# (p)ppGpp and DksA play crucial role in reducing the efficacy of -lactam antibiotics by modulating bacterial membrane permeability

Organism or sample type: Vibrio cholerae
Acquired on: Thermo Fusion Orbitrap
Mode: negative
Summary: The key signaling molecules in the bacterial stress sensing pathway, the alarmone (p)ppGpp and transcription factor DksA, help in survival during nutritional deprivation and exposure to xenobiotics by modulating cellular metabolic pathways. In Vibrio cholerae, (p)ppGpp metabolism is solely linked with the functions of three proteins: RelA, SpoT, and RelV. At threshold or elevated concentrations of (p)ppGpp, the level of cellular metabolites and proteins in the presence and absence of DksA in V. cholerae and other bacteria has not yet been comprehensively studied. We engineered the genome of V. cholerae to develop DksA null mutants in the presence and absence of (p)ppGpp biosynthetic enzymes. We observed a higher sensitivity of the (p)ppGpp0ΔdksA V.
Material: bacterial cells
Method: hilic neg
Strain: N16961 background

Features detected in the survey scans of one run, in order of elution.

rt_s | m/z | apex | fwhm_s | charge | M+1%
8 | 232.976 | 5.5e4 | 32 | 1 | 7
8 | 305.082 | 2.0e4 | 7 | - | -
8 | 218.960 | 9.7e3 | 28 | - | -
8 | 244.890 | 5.7e3 | 23 | - | -
8 | 187.861 | 5.1e3 | 25 | - | -
10 | 164.839 | 1.6e4 | 41 | - | -
10 | 231.979 | 5.7e3 | 16 | - | -
12 | 213.056 | 1.3e4 | 9 | - | -
12 | 222.850 | 1.1e4 | 37 | - | -
12 | 184.886 | 7.9e3 | 37 | - | -
12 | 294.835 | 5.2e3 | 43 | - | -
14 | 158.847 | 1.4e4 | 37 | - | -
14 | 534.693 | 6.7e3 | 44 | - | -
14 | 174.970 | 5.1e3 | 27 | - | -
14 | 202.960 | 5.1e3 | 18 | - | -
16 | 760.321 | 5.3e3 | 44 | - | -
17 | 132.868 | 6.2e4 | 18 | - | -
17 | 161.842 | 8.4e3 | 23 | - | -
17 | 124.040 | 5.6e3 | 41 | - | -
17 | 526.662 | 5.4e3 | 37 | - | -
17 | 208.931 | 5.2e3 | 14 | - | -
19 | 220.853 | 1.6e4 | 37 | - | -
19 | 270.880 | 5.5e3 | 43 | - | -
19 | 472.779 | 5.4e3 | 37 | - | -
19 | 348.804 | 5.2e3 | 30 | - | -
19 | 344.812 | 5.0e3 | 11 | - | -
21 | 596.482 | 5.2e3 | 18 | - | -
23 | 390.815 | 6.1e3 | 39 | - | -
23 | 70.946 | 5.5e3 | 9 | - | -
24 | 438.706 | 5.4e3 | 19 | - | -
26 | 186.883 | 6.3e3 | 32 | - | -
26 | 574.592 | 6.1e3 | 43 | - | -
26 | 684.391 | 5.5e3 | 28 | - | -
28 | 196.994 | 7.7e3 | 44 | - | -
30 | 110.036 | 5.7e3 | 34 | - | -
30 | 490.591 | 5.6e3 | 23 | - | -
30 | 200.063 | 5.5e3 | 11 | - | -
31 | 278.862 | 5.7e3 | 30 | - | -
33 | 492.589 | 5.4e3 | 43 | - | -
37 | 968.142 | 5.5e3 | 34 | - | -
39 | 524.544 | 6.8e3 | 12 | - | -
39 | 224.978 | 5.6e3 | 23 | - | -
39 | 352.794 | 5.3e3 | 12 | - | -
39 | 85.999 | 5.0e3 | 14 | - | -
40 | 167.071 | 6.1e3 | 28 | - | -
40 | 302.746 | 6.0e3 | 30 | - | -
40 | 588.568 | 5.9e3 | 11 | - | -
40 | 374.985 | 5.4e3 | 28 | - | -
40 | 166.836 | 5.4e3 | 43 | - | -
40 | 544.723 | 5.2e3 | 14 | - | -
42 | 748.341 | 6.3e3 | 39 | - | -
42 | 453.229 | 5.7e3 | 39 | - | -
42 | 280.820 | 5.4e3 | 18 | - | -
44 | 360.825 | 8.2e3 | 43 | - | -
47 | 970.138 | 7.2e3 | 18 | - | -
47 | 171.947 | 5.0e3 | 11 | - | -
49 | 117.929 | 2.7e4 | 12 | - | -
49 | 281.121 | 2.5e4 | 7 | - | -
49 | 527.272 | 2.2e4 | 7 | - | -
49 | 115.921 | 2.1e4 | 14 | - | -
49 | 118.918 | 1.6e4 | 9 | - | -
49 | 194.906 | 1.5e4 | 11 | - | -
49 | 299.100 | 1.1e4 | 7 | - | -
49 | 190.861 | 5.7e3 | 9 | - | -
49 | 118.927 | 5.3e3 | 11 | - | -
51 | 264.140 | 2.9e4 | 7 | - | -
51 | 261.893 | 7.4e3 | 9 | - | -
53 | 255.822 | 4.4e4 | 9 | - | -
53 | 413.133 | 4.4e4 | 5 | - | -
53 | 489.278 | 4.3e4 | 7 | 1 | 32
53 | 257.819 | 4.3e4 | 11 | - | -
53 | 391.156 | 2.7e4 | 7 | - | -
53 | 367.231 | 2.7e4 | 7 | - | -
53 | 377.141 | 2.3e4 | 5 | - | -
53 | 381.246 | 1.9e4 | 7 | - | -
53 | 259.816 | 1.7e4 | 9 | - | -
53 | 415.130 | 1.6e4 | 7 | - | -
53 | 307.195 | 1.5e4 | 7 | - | -
53 | 433.215 | 1.4e4 | 7 | - | -
53 | 407.151 | 1.3e4 | 7 | - | -
53 | 583.260 | 5.0e3 | 7 | - | -
55 | 199.805 | 5.8e4 | 12 | - | -
55 | 685.482 | 4.7e4 | 9 | - | -
55 | 279.164 | 4.4e4 | 7 | - | -
55 | 399.117 | 4.2e4 | 7 | - | -
55 | 437.177 | 4.1e4 | 7 | - | -
55 | 657.450 | 3.6e4 | 7 | 1 | 42
55 | 395.130 | 2.4e4 | 7 | - | -
55 | 469.284 | 2.3e4 | 7 | - | -
55 | 385.101 | 2.2e4 | 9 | - | -
55 | 633.451 | 1.7e4 | 7 | - | -
55 | 401.114 | 1.4e4 | 9 | - | -
55 | 347.151 | 1.4e4 | 5 | - | -
55 | 154.869 | 6.4e3 | 9 | - | -
56 | 337.185 | 6.1e4 | 7 | - | -
56 | 323.169 | 6.0e4 | 7 | - | -
56 | 153.868 | 5.7e4 | 18 | - | -
56 | 279.127 | 1.7e4 | 7 | - | -
56 | 249.150 | 1.4e4 | 7 | - | -
56 | 513.310 | 1.3e4 | 7 | - | -
56 | 237.117 | 1.1e4 | 7 | - | -
63 | 321.205 | 6.1e4 | 5 | - | -
63 | 645.451 | 5.2e4 | 7 | - | -
63 | 445.353 | 4.8e4 | 7 | - | -
63 | 252.149 | 4.1e4 | 7 | - | -
63 | 327.254 | 3.6e4 | 5 | - | -
63 | 643.435 | 3.5e4 | 11 | - | -
63 | 141.924 | 3.0e4 | 11 | - | -
65 | 273.208 | 6.1e4 | 7 | - | -
65 | 221.155 | 6.0e4 | 7 | - | -
65 | 297.047 | 5.7e4 | 9 | - | -
65 | 757.169 | 5.4e4 | 7 | - | -
65 | 329.047 | 5.2e4 | 7 | - | -
65 | 329.147 | 4.7e4 | 7 | - | -
65 | 367.189 | 3.7e4 | 5 | - | -
65 | 467.244 | 2.5e4 | 19 | - | -
65 | 617.225 | 2.4e4 | 11 | - | -
65 | 223.134 | 2.2e4 | 11 | - | -
65 | 112.896 | 1.8e4 | 9 | - | -
67 | 515.265 | 6.0e4 | 7 | - | -
67 | 574.423 | 5.3e4 | 7 | - | -
67 | 491.359 | 5.3e4 | 5 | - | -
67 | 241.057 | 5.3e4 | 9 | - | -
67 | 185.155 | 4.8e4 | 11 | - | -
67 | 551.242 | 3.7e4 | 7 | - | -
67 | 224.028 | 2.8e4 | 11 | - | -
67 | 177.092 | 1.7e4 | 21 | - | -
67 | 285.243 | 1.5e4 | 11 | - | -
69 | 270.208 | 5.0e4 | 7 | - | -
69 | 239.165 | 4.3e4 | 7 | - | -
69 | 565.220 | 2.9e4 | 11 | - | -
69 | 225.150 | 2.2e4 | 7 | - | -
69 | 311.223 | 2.0e4 | 14 | - | -
70 | 511.304 | 5.7e4 | 5 | - | -
70 | 110.958 | 4.2e4 | 5 | - | -
70 | 110.976 | 3.9e4 | 5 | - | -
70 | 126.017 | 3.3e4 | 9 | - | -
70 | 167.038 | 2.8e4 | 5 | - | -
70 | 531.260 | 2.5e4 | 7 | - | -
70 | 149.009 | 2.4e4 | 11 | - | -
70 | 547.255 | 2.3e4 | 9 | - | -
70 | 253.098 | 2.0e4 | 7 | - | -
70 | 163.040 | 1.9e4 | 14 | - | -
72 | 445.187 | 5.9e4 | 7 | - | -
72 | 199.805 | 5.8e4 | 5 | - | -
72 | 209.155 | 5.6e4 | 9 | - | -
72 | 135.895 | 5.1e4 | 9 | - | -
72 | 180.067 | 3.5e4 | 5 | - | -
72 | 567.235 | 2.3e4 | 7 | - | -
72 | 155.071 | 2.3e4 | 12 | - | -
72 | 150.002 | 1.0e4 | 34 | - | -
74 | 505.208 | 6.0e4 | 9 | - | -
74 | 187.134 | 4.8e4 | 7 | - | -
74 | 146.025 | 3.7e4 | 7 | - | -
74 | 369.220 | 3.6e4 | 7 | - | -
74 | 153.019 | 3.4e4 | 7 | - | -
74 | 113.061 | 2.2e4 | 11 | - | -
74 | 234.077 | 2.2e4 | 7 | - | -
74 | 331.141 | 1.1e4 | 9 | - | -
74 | 141.092 | 1.1e4 | 23 | - | -
76 | 129.092 | 5.6e4 | 16 | - | -
76 | 115.004 | 2.4e4 | 9 | - | -
76 | 317.161 | 2.4e4 | 7 | - | -
76 | 257.176 | 2.1e4 | 7 | - | -
76 | 199.134 | 2.0e4 | 9 | - | -
76 | 331.130 | 1.9e4 | 7 | - | -
76 | 242.985 | 1.3e4 | 51 | - | -
76 | 185.082 | 1.3e4 | 11 | - | -
76 | 196.062 | 1.2e4 | 7 | - | -
76 | 375.203 | 1.1e4 | 9 | - | -
76 | 329.161 | 8.7e3 | 9 | - | -
76 | 345.156 | 7.5e3 | 7 | - | -
76 | 91.030 | 7.3e3 | 7 | - | -
76 | 167.877 | 6.7e3 | 21 | - | -
77 | 99.009 | 4.7e4 | 7 | - | -
77 | 746.498 | 3.6e4 | 7 | 1 | 49
77 | 177.056 | 2.9e4 | 9 | - | -
77 | 717.529 | 2.7e4 | 5 | - | -
77 | 185.118 | 2.6e4 | 9 | - | -
77 | 198.041 | 2.2e4 | 7 | - | -
77 | 762.425 | 2.2e4 | 7 | - | -
77 | 784.454 | 1.9e4 | 7 | - | -
77 | 136.040 | 1.7e4 | 14 | - | -
77 | 173.118 | 1.6e4 | 9 | - | -
77 | 243.124 | 1.4e4 | 11 | - | -
77 | 760.409 | 1.2e4 | 7 | - | -
77 | 227.129 | 1.1e4 | 16 | - | -
77 | 150.056 | 1.0e4 | 7 | - | -
77 | 201.113 | 9.3e3 | 14 | - | -
77 | 357.192 | 7.9e3 | 11 | - | -
77 | 169.877 | 7.0e3 | 28 | - | -
77 | 143.035 | 6.9e3 | 20 | - | -
77 | 287.150 | 5.9e3 | 9 | - | -
77 | 123.902 | 5.7e3 | 27 | - | -
79 | 581.241 | 6.0e4 | 7 | - | -
79 | 550.256 | 5.9e4 | 7 | 1 | 27
79 | 480.310 | 5.7e4 | 5 | - | -
79 | 362.255 | 5.7e4 | 5 | - | -
79 | 435.252 | 4.7e4 | 7 | - | -
79 | 364.271 | 4.2e4 | 7 | - | -
79 | 74.025 | 3.8e4 | 7 | - | -
79 | 335.108 | 3.7e4 | 5 | - | -
79 | 313.129 | 3.4e4 | 7 | - | -
79 | 194.082 | 3.1e4 | 5 | - | -
79 | 145.087 | 2.7e4 | 7 | - | -
79 | 576.271 | 2.5e4 | 7 | - | -
79 | 199.098 | 2.3e4 | 9 | - | -
79 | 243.160 | 2.2e4 | 9 | - | -
79 | 159.103 | 2.0e4 | 9 | - | -
79 | 259.155 | 1.9e4 | 9 | - | -
79 | 257.140 | 1.4e4 | 9 | - | -
79 | 171.066 | 1.4e4 | 7 | - | -
79 | 532.265 | 1.3e4 | 14 | - | -
79 | 273.135 | 1.2e4 | 9 | - | -
79 | 127.076 | 1.1e4 | 14 | - | -
79 | 112.040 | 1.0e4 | 11 | - | -
79 | 259.119 | 8.0e3 | 7 | - | -
79 | 173.082 | 7.8e3 | 14 | - | -
79 | 141.997 | 7.5e3 | 20 | - | -
79 | 275.150 | 7.4e3 | 7 | - | -
81 | 78.919 | 5.9e4 | 9 | - | -
81 | 172.098 | 5.9e4 | 7 | - | -
81 | 524.195 | 5.8e4 | 7 | - | -
81 | 466.258 | 5.7e4 | 7 | - | -
81 | 80.917 | 5.6e4 | 11 | - | -
81 | 161.082 | 5.3e4 | 7 | - | -
81 | 158.061 | 4.4e4 | 11 | 1 | 19
81 | 534.224 | 4.0e4 | 7 | - | -
81 | 396.216 | 3.3e4 | 7 | - | -
81 | 526.211 | 3.2e4 | 7 | - | -
81 | 440.242 | 2.5e4 | 7 | - | -
81 | 224.166 | 2.5e4 | 9 | - | -
81 | 468.237 | 2.2e4 | 7 | - | -
81 | 536.240 | 2.2e4 | 7 | - | -
81 | 526.193 | 1.8e4 | 7 | - | -
81 | 83.050 | 1.6e4 | 7 | - | -
81 | 261.134 | 1.4e4 | 11 | - | -
81 | 158.046 | 1.3e4 | 7 | - | -
81 | 99.045 | 1.3e4 | 21 | - | -
81 | 85.029 | 7.3e3 | 34 | - | -
83 | 314.209 | 5.2e4 | 9 | - | -
83 | 232.975 | 3.8e4 | 18 | - | -
83 | 117.056 | 3.5e4 | 16 | - | -
83 | 487.306 | 2.8e4 | 7 | - | -
83 | 157.050 | 2.4e4 | 12 | - | -
83 | 145.014 | 2.1e4 | 11 | - | -
83 | 328.224 | 2.1e4 | 11 | - | -
83 | 236.971 | 1.2e4 | 16 | - | -
83 | 218.960 | 9.8e3 | 11 | - | -
83 | 158.082 | 9.0e3 | 20 | - | -
83 | 344.219 | 9.0e3 | 18 | - | -
85 | 231.950 | 6.2e4 | 11 | - | -
85 | 143.915 | 4.4e4 | 12 | - | -
85 | 96.970 | 3.4e4 | 21 | - | -
85 | 234.976 | 2.7e4 | 20 | - | -
85 | 374.222 | 2.4e4 | 12 | - | -
85 | 379.005 | 2.1e4 | 9 | - | -
85 | 500.658 | 1.4e4 | 11 | - | -
85 | 103.004 | 1.4e4 | 12 | - | -
85 | 142.020 | 1.3e4 | 32 | - | -
85 | 95.025 | 1.2e4 | 12 | - | -
85 | 71.014 | 1.0e4 | 34 | - | -
85 | 192.959 | 9.2e3 | 23 | - | -
85 | 489.303 | 8.3e3 | 11 | - | -
85 | 140.986 | 8.0e3 | 23 | - | -
86 | 202.987 | 2.8e4 | 16 | - | -
86 | 99.926 | 2.5e4 | 21 | - | -
86 | 339.088 | 2.5e4 | 14 | - | -
86 | 201.026 | 2.5e4 | 20 | - | -
86 | 335.060 | 2.4e4 | 23 | - | -
86 | 179.038 | 1.9e4 | 25 | - | -
86 | 119.017 | 1.4e4 | 28 | - | -
86 | 130.087 | 1.0e4 | 39 | - | -
86 | 158.995 | 1.0e4 | 27 | - | -
86 | 160.941 | 9.8e3 | 11 | - | -
86 | 254.968 | 9.7e3 | 12 | - | -
86 | 240.952 | 8.3e3 | 11 | - | -
86 | 163.897 | 7.4e3 | 12 | - | -
86 | 139.975 | 7.4e3 | 28 | - | -
86 | 380.889 | 7.4e3 | 20 | - | -
86 | 240.798 | 7.1e3 | 11 | - | -
86 | 114.019 | 6.5e3 | 37 | - | -
86 | 177.040 | 6.1e3 | 9 | - | -
88 | 132.946 | 5.6e4 | 23 | - | -
88 | 294.121 | 3.9e4 | 12 | - | -
88 | 359.078 | 2.0e4 | 12 | - | -
88 | 102.957 | 1.9e4 | 14 | - | -
88 | 134.943 | 1.8e4 | 21 | - | -
88 | 300.869 | 1.5e4 | 12 | - | -
88 | 112.988 | 1.4e4 | 32 | - | -
88 | 314.731 | 1.2e4 | 12 | - | -
88 | 314.885 | 1.0e4 | 11 | - | -
88 | 137.918 | 8.9e3 | 12 | - | -
88 | 282.809 | 8.6e3 | 12 | - | -
88 | 471.113 | 8.4e3 | 7 | - | -
88 | 444.156 | 7.2e3 | 7 | - | -
88 | 263.973 | 7.2e3 | 7 | - | -
88 | 226.937 | 7.0e3 | 9 | - | -
88 | 139.040 | 6.6e3 | 20 | - | -
88 | 172.958 | 6.3e3 | 7 | - | -
88 | 346.928 | 6.3e3 | 14 | - | -
88 | 249.953 | 6.0e3 | 7 | - | -
88 | 398.846 | 5.6e3 | 11 | - | -
88 | 372.690 | 5.5e3 | 9 | - | -
90 | 340.126 | 5.8e4 | 12 | 1 | 16
90 | 118.918 | 4.6e4 | 21 | - | -
90 | 174.023 | 3.5e4 | 20 | - | -
90 | 229.989 | 2.5e4 | 11 | - | -
90 | 144.973 | 2.2e4 | 25 | - | -
90 | 247.956 | 1.6e4 | 11 | - | -
90 | 133.050 | 1.4e4 | 16 | - | -
90 | 290.841 | 1.2e4 | 12 | - | -
90 | 292.838 | 1.1e4 | 12 | - | -
90 | 231.982 | 1.1e4 | 9 | - | -
90 | 130.957 | 1.0e4 | 51 | - | -
90 | 143.978 | 1.0e4 | 25 | - | -
90 | 280.812 | 8.7e3 | 11 | - | -
90 | 118.969 | 8.6e3 | 14 | - | -
90 | 324.914 | 8.2e3 | 11 | - | -
90 | 273.979 | 8.2e3 | 9 | - | -
90 | 364.773 | 8.1e3 | 7 | - | -
90 | 257.984 | 6.9e3 | 7 | - | -
90 | 88.040 | 6.0e3 | 20 | - | -
90 | 120.929 | 5.9e3 | 9 | - | -
92 | 303.084 | 4.0e4 | 9 | - | -
92 | 99.009 | 2.9e4 | 46 | - | -
92 | 116.972 | 2.4e4 | 16 | - | -
92 | 257.078 | 2.4e4 | 11 | - | -
92 | 120.928 | 2.1e4 | 16 | - | -
92 | 93.034 | 9.7e3 | 18 | - | -
92 | 268.793 | 9.5e3 | 12 | - | -
92 | 310.898 | 8.8e3 | 11 | - | -
92 | 357.116 | 8.6e3 | 12 | - | -
92 | 375.014 | 8.1e3 | 7 | - | -
92 | 374.802 | 7.1e3 | 11 | - | -
92 | 227.005 | 7.0e3 | 14 | - | -
92 | 238.801 | 6.8e3 | 9 | - | -
93 | 135.921 | 2.9e4 | 16 | - | -
93 | 138.056 | 2.9e4 | 12 | - | -
93 | 320.074 | 2.9e4 | 11 | - | -
93 | 287.089 | 1.3e4 | 7 | - | -
93 | 190.861 | 1.0e4 | 14 | - | -
93 | 266.796 | 9.3e3 | 12 | - | -
93 | 185.155 | 8.0e3 | 23 | - | -
93 | 146.966 | 6.9e3 | 12 | - | -
93 | 177.903 | 5.7e3 | 12 | - | -
93 | 116.072 | 5.7e3 | 28 | - | -
93 | 342.726 | 5.7e3 | 9 | - | -
93 | 158.127 | 5.2e3 | 27 | - | -
95 | 259.816 | 5.7e4 | 7 | - | -
95 | 241.083 | 4.7e4 | 14 | - | -
95 | 117.929 | 4.1e4 | 21 | - | -
95 | 119.947 | 2.9e4 | 14 | - | -
95 | 464.588 | 2.9e4 | 9 | - | -
95 | 540.518 | 2.8e4 | 9 | - | -
95 | 632.422 | 2.5e4 | 9 | - | -
95 | 468.583 | 2.4e4 | 7 | - | -
95 | 542.515 | 2.1e4 | 9 | - | -
95 | 688.383 | 2.1e4 | 7 | - | -
95 | 301.104 | 2.0e4 | 9 | - | -
95 | 114.934 | 2.0e4 | 21 | - | -
95 | 614.451 | 1.9e4 | 11 | - | -
95 | 201.802 | 1.6e4 | 7 | - | -
95 | 219.845 | 1.6e4 | 7 | - | -
95 | 616.448 | 1.6e4 | 11 | - | -
95 | 154.869 | 1.5e4 | 7 | - | -
95 | 690.381 | 1.5e4 | 14 | - | -
95 | 106.041 | 1.4e4 | 37 | - | -
95 | 628.427 | 1.3e4 | 11 | - | -
95 | 612.454 | 1.3e4 | 9 | - | -
95 | 156.866 | 1.3e4 | 11 | - | -
95 | 213.880 | 1.2e4 | 14 | - | -
95 | 692.378 | 1.2e4 | 9 | - | -
95 | 990.106 | 1.1e4 | 7 | - | -
95 | 221.843 | 1.0e4 | 11 | - | -
95 | 544.513 | 1.0e4 | 9 | - | -
95 | 109.041 | 1.0e4 | 39 | - | -
95 | 157.863 | 1.0e4 | 16 | - | -
95 | 988.108 | 9.8e3 | 9 | - | -
95 | 710.349 | 9.4e3 | 9 | - | -
95 | 762.316 | 9.2e3 | 11 | - | -
95 | 764.313 | 9.0e3 | 7 | - | -
95 | 304.079 | 8.8e3 | 7 | - | -
95 | 152.072 | 8.0e3 | 9 | - | -
95 | 672.410 | 7.1e3 | 9 | - | -
95 | 160.935 | 7.0e3 | 20 | - | -
95 | 118.041 | 6.4e3 | 9 | - | -
95 | 502.657 | 6.1e3 | 12 | - | -
95 | 372.988 | 5.1e3 | 20 | - | -
95 | 108.021 | 5.0e3 | 20 | - | -
97 | 336.692 | 5.5e4 | 9 | - | -
97 | 484.557 | 5.3e4 | 7 | - | -
97 | 201.040 | 5.1e4 | 23 | 1 | 13
97 | 164.836 | 5.1e4 | 27 | - | -
97 | 318.720 | 4.7e4 | 9 | - | -
97 | 556.492 | 4.4e4 | 7 | - | -
97 | 558.489 | 4.1e4 | 9 | - | -
97 | 242.790 | 3.9e4 | 9 | - | -
97 | 314.726 | 3.8e4 | 9 | - | -
97 | 176.039 | 3.6e4 | 23 | - | -
